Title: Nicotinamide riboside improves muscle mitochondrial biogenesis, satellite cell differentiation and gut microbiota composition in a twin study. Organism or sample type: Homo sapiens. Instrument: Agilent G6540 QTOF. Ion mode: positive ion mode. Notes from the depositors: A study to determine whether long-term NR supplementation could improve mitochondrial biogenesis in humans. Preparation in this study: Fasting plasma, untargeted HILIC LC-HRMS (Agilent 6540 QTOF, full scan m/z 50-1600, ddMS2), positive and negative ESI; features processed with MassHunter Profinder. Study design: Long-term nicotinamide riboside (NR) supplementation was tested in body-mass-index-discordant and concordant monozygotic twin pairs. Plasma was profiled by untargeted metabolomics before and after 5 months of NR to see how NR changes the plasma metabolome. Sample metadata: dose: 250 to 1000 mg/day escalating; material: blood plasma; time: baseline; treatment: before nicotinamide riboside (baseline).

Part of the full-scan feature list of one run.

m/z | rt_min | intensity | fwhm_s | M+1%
513.418 | 0.89 | 7.9e2 | 18 | -
213.196 | 0.89 | 5.9e2 | 9 | -
372.275 | 0.89 | 4.7e2 | 7 | -
494.813 | 0.89 | 4.5e2 | 5 | -
601.265 | 0.90 | 2.2e3 | 5 | 29
96.044 | 0.90 | 2.1e3 | 2 | -
227.172 | 0.90 | 1.7e3 | 13 | -
336.215 | 0.90 | 1.1e3 | 4 | -
356.246 | 0.90 | 9.2e2 | 6 | -
243.135 | 0.90 | 7.4e2 | 9 | -
201.103 | 0.90 | 6.8e2 | 2 | -
462.320 | 0.90 | 6.5e2 | 11 | -
171.150 | 0.90 | 5.1e2 | 10 | -
266.223 | 0.91 | 1.0e3 | 15 | -
181.134 | 0.91 | 7.9e2 | 34 | -
168.123 | 0.91 | 7.8e2 | 8 | -
391.341 | 0.91 | 7.3e2 | 16 | -
122.054 | 0.91 | 5.3e2 | 8 | -
396.331 | 0.91 | 5.3e2 | 7 | -
226.159 | 0.92 | 1.7e3 | 20 | -
139.123 | 0.92 | 1.7e3 | 15 | -
453.347 | 0.92 | 1.0e3 | 4 | -
456.335 | 0.92 | 8.4e2 | 4 | -
903.574 | 0.92 | 7.8e2 | 2 | -
283.175 | 0.92 | 6.0e2 | 5 | -
871.550 | 0.92 | 5.8e2 | 10 | -
301.119 | 0.92 | 5.6e2 | 9 | -
825.686 | 0.92 | 5.6e2 | 4 | -
793.597 | 0.92 | 4.5e2 | 4 | -
862.548 | 0.92 | 4.3e2 | 8 | -
182.080 | 0.92 | 4.2e2 | 3 | -
797.652 | 0.93 | 2.0e3 | 4 | 48
805.621 | 0.93 | 1.5e3 | 5 | -
197.985 | 0.93 | 1.4e3 | 3 | -
527.434 | 0.93 | 1.3e3 | 37 | -
242.221 | 0.93 | 1.0e3 | 6 | -
803.606 | 0.93 | 9.8e2 | 5 | 56
145.097 | 0.93 | 9.4e2 | 2 | -
122.081 | 0.93 | 7.5e2 | 9 | -
779.607 | 0.93 | 7.4e2 | 6 | -
59.060 | 0.93 | 7.2e2 | 9 | -
226.016 | 0.93 | 6.4e2 | 3 | -
456.003 | 0.93 | 5.9e2 | 2 | -
315.134 | 0.93 | 5.9e2 | 4 | -
422.347 | 0.93 | 4.4e2 | 5 | -
807.634 | 0.94 | 1.6e3 | 5 | -
267.043 | 0.94 | 1.5e3 | 4 | -
229.143 | 0.94 | 1.4e3 | 2 | -
771.634 | 0.94 | 1.1e3 | 5 | 42
773.650 | 0.94 | 1.1e3 | 5 | 41
166.122 | 0.94 | 9.5e2 | 4 | -
827.698 | 0.94 | 7.7e2 | 5 | -
833.650 | 0.94 | 7.6e2 | 4 | -
195.185 | 0.94 | 6.6e2 | 7 | -
385.348 | 0.94 | 6.2e2 | 14 | -
845.531 | 0.94 | 5.4e2 | 3 | -
90.935 | 0.94 | 5.3e2 | 10 | -
902.564 | 0.94 | 4.9e2 | 6 | -
770.603 | 0.94 | 4.7e2 | 6 | -
873.569 | 0.94 | 4.4e2 | 7 | -
172.134 | 0.95 | 2.0e3 | 3 | -
781.619 | 0.95 | 1.7e3 | 5 | -
346.131 | 0.95 | 1.1e3 | 11 | -
312.158 | 0.95 | 8.0e2 | 21 | -
371.947 | 0.95 | 7.9e2 | 3 | -
109.075 | 0.95 | 6.6e2 | 11 | -
290.105 | 0.95 | 5.5e2 | 10 | -
136.049 | 0.95 | 5.3e2 | 7 | -
886.543 | 0.95 | 4.8e2 | 9 | -
372.343 | 0.95 | 4.7e2 | 4 | -
755.608 | 0.96 | 1.2e3 | 7 | -
226.180 | 0.96 | 1.1e3 | 8 | -
756.605 | 0.96 | 1.0e3 | 4 | -
451.164 | 0.96 | 9.1e2 | 4 | -
132.047 | 0.96 | 8.3e2 | 2 | -
218.078 | 0.96 | 7.5e2 | 18 | -
538.538 | 0.96 | 7.0e2 | 13 | -
251.184 | 0.96 | 6.6e2 | 15 | -
340.350 | 0.96 | 5.3e2 | 10 | -
284.173 | 0.96 | 5.1e2 | 4 | -
288.290 | 0.97 | 2.0e3 | 25 | -
311.314 | 0.97 | 1.2e3 | 7 | -
162.127 | 0.97 | 1.1e3 | 4 | -
227.169 | 0.97 | 8.7e2 | 5 | -
214.183 | 0.97 | 7.6e2 | 7 | -
156.112 | 0.97 | 5.6e2 | 7 | -
358.091 | 0.97 | 5.4e2 | 6 | -
239.083 | 0.97 | 4.8e2 | 5 | -
688.522 | 0.97 | 4.2e2 | 7 | -
848.523 | 0.97 | 4.2e2 | 4 | -
330.227 | 0.98 | 2.0e3 | 3 | -
336.318 | 0.98 | 1.2e3 | 19 | -
342.185 | 0.98 | 1.1e3 | 4 | -
604.385 | 0.98 | 1.1e3 | 17 | -
745.621 | 0.98 | 1.1e3 | 4 | 56
753.588 | 0.98 | 9.0e2 | 5 | -
363.310 | 0.98 | 8.7e2 | 24 | -
157.134 | 0.98 | 6.7e2 | 16 | -
202.180 | 0.98 | 5.8e2 | 7 | -
266.106 | 0.98 | 5.8e2 | 11 | -
